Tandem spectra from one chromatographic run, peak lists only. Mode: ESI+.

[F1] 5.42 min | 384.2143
148.037=1;187.073=27;187.096=2;201.088=2;202.096=60;203.104=5;205.107=5;331.263=2
356.219=6;384.214=100

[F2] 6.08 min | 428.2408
188.147=4;193.916=3;231.099=14;246.122=44;247.131=8;428.240=100

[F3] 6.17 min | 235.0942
57.070=15;150.102=7;158.905=7;179.106=7;220.111=7;235.094=100

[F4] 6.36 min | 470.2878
203.104=2;204.100=2;205.107=6;231.099=100;232.107=26;233.115=2;287.162=10;288.170=36
289.177=6;414.225=9;470.287=22

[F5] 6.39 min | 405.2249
57.070=47;64.978=6;257.154=20;269.154=5;275.164=8;285.148=9;328.012=6;331.159=6
387.216=14;405.224=100

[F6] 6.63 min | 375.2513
57.070=46;62.982=7;124.996=5;165.091=6;276.882=5;315.154=7;375.254=100

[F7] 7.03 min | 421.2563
57.070=22;68.954=5;80.948=9;90.977=7;115.119=6;182.859=6;216.272=6;237.810=6
287.166=6;303.193=100;347.182=44;365.129=6;365.193=56;381.877=7;421.254=24

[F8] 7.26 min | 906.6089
156.166=7;233.190=100;301.179=69;357.242=41;397.048=10;528.628=7;541.208=8;582.437=8

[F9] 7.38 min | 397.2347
57.070=14;236.852=7;397.240=100

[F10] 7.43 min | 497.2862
57.070=14;75.013=5;121.026=31;140.912=6;155.056=6;175.073=100;189.089=12;219.101=8
219.138=5;233.115=19;257.153=17;275.123=8;275.164=10;317.906=8;373.238=16;395.217=12
497.290=81

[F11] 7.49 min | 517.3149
57.070=93;114.987=5;166.857=5;217.122=16;227.107=6;241.081=9;245.118=23;263.128=11
272.034=5;273.184=11;275.164=6;283.170=5;301.180=100;427.283=7;497.063=5

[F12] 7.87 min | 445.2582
57.070=100;64.954=5;82.896=6;107.105=6;161.184=6;209.116=7;240.883=6;315.122=18
333.132=10;343.187=12;361.200=36;371.187=8;386.307=7;389.194=17;445.258=26

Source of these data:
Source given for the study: environmental samples
Instrument: Q Exactive
Method: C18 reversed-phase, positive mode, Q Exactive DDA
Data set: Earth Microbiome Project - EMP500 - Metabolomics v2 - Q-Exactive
